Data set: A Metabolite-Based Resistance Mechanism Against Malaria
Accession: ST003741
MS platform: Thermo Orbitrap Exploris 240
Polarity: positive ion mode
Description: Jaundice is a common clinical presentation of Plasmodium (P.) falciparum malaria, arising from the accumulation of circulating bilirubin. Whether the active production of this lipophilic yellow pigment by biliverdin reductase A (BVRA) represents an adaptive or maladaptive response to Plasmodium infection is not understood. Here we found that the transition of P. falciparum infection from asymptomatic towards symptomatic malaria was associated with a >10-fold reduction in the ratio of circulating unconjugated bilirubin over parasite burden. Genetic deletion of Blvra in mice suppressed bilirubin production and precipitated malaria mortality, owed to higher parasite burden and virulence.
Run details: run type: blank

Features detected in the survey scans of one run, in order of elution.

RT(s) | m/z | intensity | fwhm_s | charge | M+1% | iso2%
466 | 368.219 | 7.3e4 | 6 | 1 | 18 | -
466 | 305.148 | 5.3e4 | 4 | - | - | -
466 | 189.052 | 4.0e4 | 7 | - | - | -
466 | 79.990 | 3.8e4 | 12 | - | - | -
466 | 258.899 | 2.5e4 | 6 | - | - | -
466 | 254.881 | 2.3e4 | 14 | - | - | -
466 | 122.924 | 2.3e4 | 5 | - | - | -
466 | 339.840 | 2.3e4 | 6 | - | - | -
466 | 321.130 | 2.2e4 | 9 | - | - | -
466 | 266.151 | 2.1e4 | 6 | - | - | -
466 | 210.089 | 2.1e4 | 6 | - | - | -
466 | 160.180 | 2.0e4 | 5 | - | - | -
466 | 146.165 | 1.7e4 | 4 | - | - | -
466 | 112.895 | 1.7e4 | 7 | - | - | -
466 | 315.156 | 1.6e4 | 6 | - | - | -
466 | 338.842 | 1.5e4 | 6 | - | - | -
466 | 203.223 | 1.5e4 | 21 | - | - | -
466 | 312.839 | 1.4e4 | 41 | - | - | -
466 | 409.271 | 1.4e4 | 6 | - | - | -
466 | 271.853 | 1.3e4 | 5 | - | - | -
466 | 248.870 | 1.2e4 | 9 | - | - | -
466 | 329.811 | 1.2e4 | 5 | - | - | -
466 | 407.827 | 1.0e4 | 5 | - | - | -
466 | 357.239 | 9.8e3 | 8 | - | - | -
467 | 242.925 | 3.5e4 | 36 | - | - | -
467 | 365.157 | 1.3e4 | 9 | - | - | -
468 | 391.853 | 1.6e4 | 28 | - | - | -
468 | 182.022 | 1.2e4 | 47 | - | - | -
469 | 96.081 | 1.1e4 | 76 | - | - | -
469 | 502.347 | 9.6e3 | 25 | - | - | -
471 | 351.843 | 1.1e4 | 30 | - | - | -
472 | 212.944 | 4.2e4 | 85 | - | - | -
472 | 193.973 | 1.0e4 | 28 | - | - | -
472 | 65.019 | 1.0e4 | 20 | - | - | -
472 | 454.373 | 9.8e3 | 31 | - | - | -
473 | 374.881 | 1.0e4 | 29 | - | - | -
474 | 303.883 | 1.2e4 | 33 | - | - | -
476 | 352.245 | 1.4e4 | 38 | - | - | -
476 | 158.963 | 1.3e4 | 24 | - | - | -
476 | 332.343 | 1.0e4 | 15 | - | - | -
476 | 112.050 | 9.7e3 | 32 | - | - | -
477 | 227.010 | 3.4e4 | 155 | - | - | -
478 | 470.811 | 1.2e4 | 33 | - | - | -
478 | 388.833 | 1.0e4 | 29 | - | - | -
478 | 158.964 | 1.2e4 | 17 | - | - | -
478 | 195.993 | 1.1e4 | 39 | - | - | -
479 | 433.283 | 9.8e3 | 47 | - | - | -
481 | 375.879 | 1.3e4 | 66 | - | - | -
481 | 179.063 | 1.1e4 | 23 | - | - | -
482 | 365.850 | 9.9e3 | 24 | - | - | -
483 | 370.279 | 1.2e4 | 37 | - | - | -
483 | 350.845 | 1.2e4 | 32 | - | - | -
483 | 357.282 | 1.0e4 | 12 | - | - | -
484 | 210.112 | 2.6e4 | 182 | - | - | -
484 | 422.383 | 1.6e4 | 30 | - | - | -
484 | 358.206 | 1.0e4 | 33 | - | - | -
484 | 142.122 | 9.8e3 | 49 | - | - | -
484 | 286.237 | 9.8e3 | 5 | - | - | -
484 | 524.360 | 9.6e3 | 10 | - | - | -
485 | 436.399 | 1.1e4 | 28 | - | - | -
485 | 362.870 | 1.0e4 | 24 | - | - | -
486 | 218.150 | 1.3e4 | 24 | - | - | -
486 | 215.088 | 9.8e3 | 8 | - | - | -
486 | 155.106 | 9.7e3 | 8 | - | - | -
486 | 173.117 | 9.6e3 | 28 | - | - | -
487 | 361.872 | 2.5e4 | 41 | - | - | -
488 | 177.113 | 1.1e4 | 40 | - | - | -
488 | 252.188 | 1.0e4 | 31 | - | - | -
488 | 257.135 | 1.0e4 | 29 | - | - | -
488 | 207.159 | 9.9e3 | 21 | - | - | -
488 | 202.998 | 9.8e3 | 41 | - | - | -
489 | 90.976 | 5.8e4 | 45 | - | - | -
489 | 185.988 | 4.0e4 | 20 | - | - | -
489 | 142.991 | 2.6e4 | 151 | - | - | -
489 | 127.123 | 1.2e4 | 268 | - | - | -
490 | 497.423 | 1.2e4 | 42 | - | - | -
490 | 402.233 | 1.0e4 | 50 | - | - | -
490 | 310.912 | 1.0e4 | 38 | - | - | -
490 | 74.097 | 9.9e4 | 5 | - | - | -
491 | 89.079 | 1.3e4 | 157 | - | - | -
491 | 480.334 | 1.0e4 | 37 | - | - | -
492 | 139.050 | 1.9e4 | 238 | - | - | -
492 | 220.934 | 1.1e4 | 37 | - | - | -
492 | 137.107 | 1.0e4 | 11 | - | - | -
493 | 306.894 | 2.4e4 | 9 | - | - | -
493 | 360.874 | 2.0e4 | 89 | - | - | -
493 | 143.997 | 1.0e4 | 16 | - | - | -
495 | 307.892 | 3.4e4 | 43 | - | - | -
496 | 160.985 | 3.8e4 | 85 | - | - | -
496 | 387.835 | 1.5e4 | 31 | - | - | -
497 | 103.123 | 5.2e4 | 38 | - | - | -
497 | 296.866 | 1.7e4 | 31 | - | - | -
497 | 316.320 | 1.1e4 | 232 | - | - | -
497 | 120.081 | 1.1e4 | 34 | - | - | -
497 | 352.245 | 1.0e4 | 7 | - | - | -
497 | 524.360 | 1.0e4 | 13 | - | - | -
497 | 191.154 | 9.4e3 | 6 | - | - | -
498 | 149.952 | 1.4e4 | 77 | - | - | -
499 | 162.981 | 1.6e4 | 37 | - | - | -
499 | 187.107 | 1.2e4 | 13 | - | - | -
499 | 163.123 | 9.8e3 | 26 | - | - | -
500 | 375.321 | 9.1e4 | 29 | 1 | 21 | -
500 | 217.191 | 1.4e4 | 115 | - | - | -
500 | 367.268 | 1.0e4 | 6 | - | - | -
500 | 155.106 | 9.6e3 | 15 | - | - | -
501 | 74.095 | 4.3e4 | 20 | - | - | -
501 | 708.510 | 3.1e4 | 9 | 1 | 54 | -
501 | 176.952 | 2.5e4 | 10 | - | - | -
501 | 416.373 | 2.0e4 | 8 | - | - | -
501 | 273.253 | 1.5e4 | 13 | - | - | -
501 | 233.186 | 1.5e4 | 6 | - | - | -
501 | 158.117 | 1.0e4 | 59 | - | - | -
501 | 217.979 | 1.0e4 | 4 | - | - | -
501 | 74.098 | 3.4e4 | 5 | - | - | -
501 | 187.931 | 3.2e4 | 6 | - | - | -
501 | 177.951 | 2.9e4 | 9 | - | - | -
501 | 218.978 | 2.4e4 | 10 | - | - | -
501 | 194.883 | 2.3e4 | 7 | - | - | -
501 | 189.928 | 2.2e4 | 6 | - | - | -
501 | 230.954 | 1.7e4 | 5 | - | - | -
501 | 383.709 | 1.2e4 | 5 | - | - | -
501 | 74.099 | 1.2e4 | 4 | - | - | -
502 | 174.956 | 6.7e4 | 11 | - | - | -
502 | 216.981 | 6.0e4 | 11 | - | - | -
502 | 233.913 | 5.1e4 | 7 | - | - | -
502 | 192.886 | 4.4e4 | 7 | - | - | -
502 | 235.910 | 3.3e4 | 8 | - | - | -
502 | 285.748 | 2.5e4 | 7 | - | - | -
502 | 228.957 | 2.3e4 | 6 | - | - | -
502 | 133.105 | 1.7e4 | 313 | - | - | -
502 | 382.711 | 1.6e4 | 6 | - | - | -
502 | 482.338 | 1.5e4 | 5 | - | - | -
502 | 282.753 | 1.4e4 | 5 | - | - | -
502 | 150.112 | 1.2e4 | 10 | - | - | -
502 | 288.157 | 1.1e4 | 8 | - | - | -
502 | 195.143 | 1.1e4 | 12 | - | - | -
502 | 227.789 | 9.8e3 | 5 | - | - | -
502 | 363.783 | 9.5e3 | 5 | - | - | -
503 | 393.338 | 8.0e4 | 41 | - | - | -
503 | 96.922 | 6.0e4 | 10 | - | - | -
503 | 250.845 | 4.2e4 | 7 | - | - | -
503 | 252.842 | 4.1e4 | 8 | - | - | -
503 | 122.081 | 3.7e4 | 17 | - | - | -
503 | 209.818 | 3.7e4 | 8 | - | - | -
503 | 215.983 | 2.9e4 | 10 | - | - | -
503 | 343.706 | 2.8e4 | 6 | - | - | -
503 | 341.709 | 2.4e4 | 5 | - | - | -
503 | 210.818 | 2.3e4 | 7 | - | - | -
503 | 98.919 | 2.2e4 | 9 | - | - | -
503 | 208.820 | 2.1e4 | 7 | - | - | -
503 | 342.708 | 2.1e4 | 7 | - | - | -
503 | 283.751 | 2.1e4 | 5 | - | - | -
503 | 400.667 | 1.9e4 | 5 | - | - | -
503 | 345.703 | 1.9e4 | 7 | - | - | -
503 | 344.705 | 1.8e4 | 6 | - | - | -
503 | 284.750 | 1.8e4 | 6 | - | - | -
503 | 268.104 | 1.8e4 | 525 | - | - | -
503 | 309.802 | 1.8e4 | 6 | - | - | -
503 | 403.662 | 1.7e4 | 6 | - | - | -
503 | 176.954 | 1.6e4 | 10 | - | - | -
503 | 254.839 | 1.6e4 | 5 | - | - | -
503 | 287.745 | 1.6e4 | 5 | - | - | -
503 | 213.812 | 1.5e4 | 6 | - | - | -
503 | 331.727 | 1.4e4 | 5 | - | - | -
503 | 399.668 | 1.3e4 | 6 | - | - | -
503 | 461.620 | 1.3e4 | 5 | - | - | -
503 | 226.180 | 1.2e4 | 36 | - | - | -
503 | 249.847 | 1.2e4 | 5 | - | - | -
503 | 178.035 | 1.0e4 | 29 | - | - | -
503 | 160.108 | 1.0e4 | 13 | - | - | -
503 | 286.746 | 9.6e3 | 5 | - | - | -
504 | 175.954 | 7.5e4 | 12 | - | - | -
504 | 269.774 | 4.3e4 | 7 | - | - | -
504 | 268.776 | 4.1e4 | 7 | - | - | -
504 | 211.815 | 3.6e4 | 8 | - | - | -
504 | 387.688 | 3.5e4 | 6 | - | - | -
504 | 384.693 | 3.4e4 | 6 | - | - | -
504 | 267.777 | 3.2e4 | 7 | - | - | -
504 | 270.772 | 2.9e4 | 5 | - | - | -
504 | 266.779 | 2.6e4 | 7 | - | - | -
504 | 718.021 | 2.6e4 | 4 | - | - | -
504 | 231.083 | 2.5e4 | 9 | - | - | -
504 | 383.694 | 2.2e4 | 5 | - | - | -
504 | 401.665 | 2.1e4 | 6 | - | - | -
504 | 287.146 | 1.6e4 | 13 | - | - | -
504 | 62.060 | 1.6e4 | 95 | - | - | -
504 | 257.135 | 1.5e4 | 20 | - | - | -
504 | 389.685 | 1.4e4 | 5 | - | - | -
504 | 218.149 | 1.2e4 | 8 | - | - | -
504 | 311.799 | 1.2e4 | 5 | - | - | -
504 | 169.097 | 1.2e4 | 92 | - | - | -
504 | 319.136 | 1.1e4 | 7 | - | - | -
504 | 272.769 | 1.0e4 | 5 | - | - | -
505 | 69.045 | 8.4e4 | 708 | - | - | -
505 | 327.732 | 6.2e4 | 6 | - | - | -
505 | 329.729 | 4.6e4 | 6 | - | - | -
505 | 325.735 | 4.4e4 | 6 | - | - | -
505 | 310.800 | 4.1e4 | 6 | - | - | -
505 | 328.731 | 4.0e4 | 6 | - | - | -
505 | 385.691 | 3.9e4 | 6 | - | - | -
